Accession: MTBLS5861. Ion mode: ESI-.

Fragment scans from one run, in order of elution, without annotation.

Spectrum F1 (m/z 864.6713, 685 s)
mz,intensity
96.959,100

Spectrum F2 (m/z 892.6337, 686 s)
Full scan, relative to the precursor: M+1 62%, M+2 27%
mz,intensity
822.604,1
892.636,100

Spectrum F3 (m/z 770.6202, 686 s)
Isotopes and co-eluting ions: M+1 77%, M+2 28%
mz,intensity
191.180,6
229.196,11
283.244,77
327.234,100
327.264,5
327.284,5
327.307,4
446.305,16
464.316,64
590.553,20
591.557,9
770.618,58

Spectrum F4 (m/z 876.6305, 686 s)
mz,intensity
96.960,1
876.638,100

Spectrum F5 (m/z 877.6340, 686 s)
mz,intensity
96.960,100

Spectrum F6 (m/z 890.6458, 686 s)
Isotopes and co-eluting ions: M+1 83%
mz,intensity
803.563,1
804.565,1
890.634,100

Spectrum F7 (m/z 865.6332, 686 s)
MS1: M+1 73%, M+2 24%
mz,intensity
779.563,1
865.631,100

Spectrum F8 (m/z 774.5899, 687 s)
mz,intensity
191.180,8
229.196,16
283.244,83
284.247,35
285.250,4
327.234,100
327.264,8
327.284,6
327.308,6
327.328,4
328.237,55
329.240,8
331.265,58
332.268,14
446.305,21
447.309,6
462.301,10
464.316,73
465.319,27
466.322,5
774.591,19

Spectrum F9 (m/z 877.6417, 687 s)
mz,intensity
96.960,2
877.649,100

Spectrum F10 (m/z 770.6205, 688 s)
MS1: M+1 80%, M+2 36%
mz,intensity
191.180,6
229.196,10
283.244,77
327.234,100
327.265,5
327.284,5
446.305,15
464.316,63
590.553,25
591.557,11
770.618,67

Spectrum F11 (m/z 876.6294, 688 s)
mz,intensity
96.960,100

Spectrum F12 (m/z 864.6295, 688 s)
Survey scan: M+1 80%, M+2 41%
mz,intensity
779.563,2
780.567,1
781.578,1
864.620,100

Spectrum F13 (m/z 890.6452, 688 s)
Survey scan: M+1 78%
mz,intensity
889.631,6
890.643,100
890.766,3
891.054,1

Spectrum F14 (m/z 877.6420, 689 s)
mz,intensity
96.960,100

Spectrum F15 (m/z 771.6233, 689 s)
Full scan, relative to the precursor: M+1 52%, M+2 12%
mz,intensity
191.180,9
229.197,15
283.244,81
283.272,5
284.247,23
327.234,100
327.284,8
327.308,6
327.328,4
328.237,36
446.305,22
447.309,4
464.316,73
465.319,16
590.554,17
591.557,13
771.621,45

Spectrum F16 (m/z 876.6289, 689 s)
mz,intensity
96.960,100

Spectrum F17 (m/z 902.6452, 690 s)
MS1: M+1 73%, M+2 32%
mz,intensity
902.644,100
902.767,3
903.045,1

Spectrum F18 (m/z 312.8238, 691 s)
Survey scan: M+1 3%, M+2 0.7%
mz,intensity
126.905,100

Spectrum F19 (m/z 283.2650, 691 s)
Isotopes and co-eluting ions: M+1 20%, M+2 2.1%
mz,intensity
124.039,1
126.905,6
128.047,2
179.990,1
180.130,1
190.051,1
194.798,1
223.174,1
238.169,1
242.012,1
243.144,1
243.234,1
251.204,2
265.263,1
268.265,1
269.088,1
270.886,1
283.264,100

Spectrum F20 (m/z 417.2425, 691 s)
mz,intensity
152.997,10
281.249,100
282.252,33
283.264,54
284.268,14

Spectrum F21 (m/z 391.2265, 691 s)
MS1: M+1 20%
mz,intensity
152.996,10
255.233,100
256.236,19
391.226,5

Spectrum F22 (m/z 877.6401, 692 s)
mz,intensity
96.960,1
877.649,100

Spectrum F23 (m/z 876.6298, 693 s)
mz,intensity
96.960,100

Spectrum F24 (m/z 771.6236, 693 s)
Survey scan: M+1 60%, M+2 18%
mz,intensity
89.024,4
191.180,7
229.196,14
283.244,81
284.247,19
327.234,100
327.264,7
327.284,7
327.308,5
328.237,32
446.305,18
464.316,69
465.319,14
590.554,24
591.557,18
592.561,5
771.622,60

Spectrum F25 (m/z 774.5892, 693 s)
mz,intensity
191.180,7
229.197,14
283.244,81
284.247,31
327.234,100
327.264,6
327.283,4
327.308,4
328.237,47
329.240,7
331.265,61
332.268,15
446.305,17
447.308,5
462.300,9
464.316,68
465.319,22
466.325,6
774.593,8

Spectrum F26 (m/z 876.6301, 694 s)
mz,intensity
96.960,1
876.638,100

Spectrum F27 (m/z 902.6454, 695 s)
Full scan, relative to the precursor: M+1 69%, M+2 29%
mz,intensity
902.643,100
902.767,3
903.042,1

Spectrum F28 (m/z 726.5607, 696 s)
mz,intensity
281.250,100
281.297,9
281.318,9
282.253,54
283.255,8
307.265,8
444.289,9
462.300,31
463.304,8

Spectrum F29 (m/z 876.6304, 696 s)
mz,intensity
96.960,100

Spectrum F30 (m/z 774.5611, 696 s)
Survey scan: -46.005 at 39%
mz,intensity
191.181,5
229.196,9
283.243,75
284.247,19
327.234,100
328.237,34
329.241,5
331.265,51
332.268,10
446.305,10
462.301,7
464.316,47
465.319,13
466.330,9

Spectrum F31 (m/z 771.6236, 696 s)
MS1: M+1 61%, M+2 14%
mz,intensity
101.024,5
113.024,4
191.180,4
229.196,7
281.249,8
283.243,69
284.247,11
327.234,100
328.237,19
446.306,11
464.316,49
465.319,9
590.554,24
591.557,20
592.560,5
771.621,66

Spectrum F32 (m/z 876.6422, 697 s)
mz,intensity
96.960,1
876.638,100

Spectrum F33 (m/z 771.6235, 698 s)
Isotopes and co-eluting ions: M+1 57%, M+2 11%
mz,intensity
89.024,4
101.024,4
113.024,4
229.197,6
255.233,6
281.249,18
283.243,60
284.247,10
309.280,5
327.233,100
328.237,16
446.305,8
464.316,42
465.319,7
590.554,29
591.557,22
592.560,5
608.564,5
771.621,76

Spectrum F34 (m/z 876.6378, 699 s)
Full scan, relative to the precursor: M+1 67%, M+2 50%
mz,intensity
876.436,1
876.489,1
876.536,1
876.639,100
876.709,9
876.811,18
877.025,1
877.088,1

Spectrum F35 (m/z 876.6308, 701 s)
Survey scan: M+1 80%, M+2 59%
mz,intensity
876.484,1
876.631,100
876.711,6
876.810,12
877.025,1
877.088,1

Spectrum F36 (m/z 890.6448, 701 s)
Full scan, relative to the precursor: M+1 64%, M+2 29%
mz,intensity
889.630,2
890.399,1
890.643,100
890.766,3
891.049,1
891.105,1

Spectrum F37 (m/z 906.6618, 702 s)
mz,intensity
96.960,100
540.286,43
568.282,69
904.448,31
904.516,37
904.948,32
905.102,66

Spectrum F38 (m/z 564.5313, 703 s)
mz,intensity
237.223,17
263.238,19
264.241,4
265.253,19
266.254,6
268.264,5
282.280,20
283.265,13
284.267,3
308.296,75
309.300,18
324.291,13
325.295,4
516.516,9
517.521,4
532.511,13
533.516,6
534.527,28
535.530,12
564.538,100

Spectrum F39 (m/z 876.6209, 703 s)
mz,intensity
876.628,100
876.749,3
877.018,1

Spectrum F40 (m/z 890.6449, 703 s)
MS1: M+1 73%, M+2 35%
mz,intensity
889.628,2
890.643,100
890.766,3
891.053,1
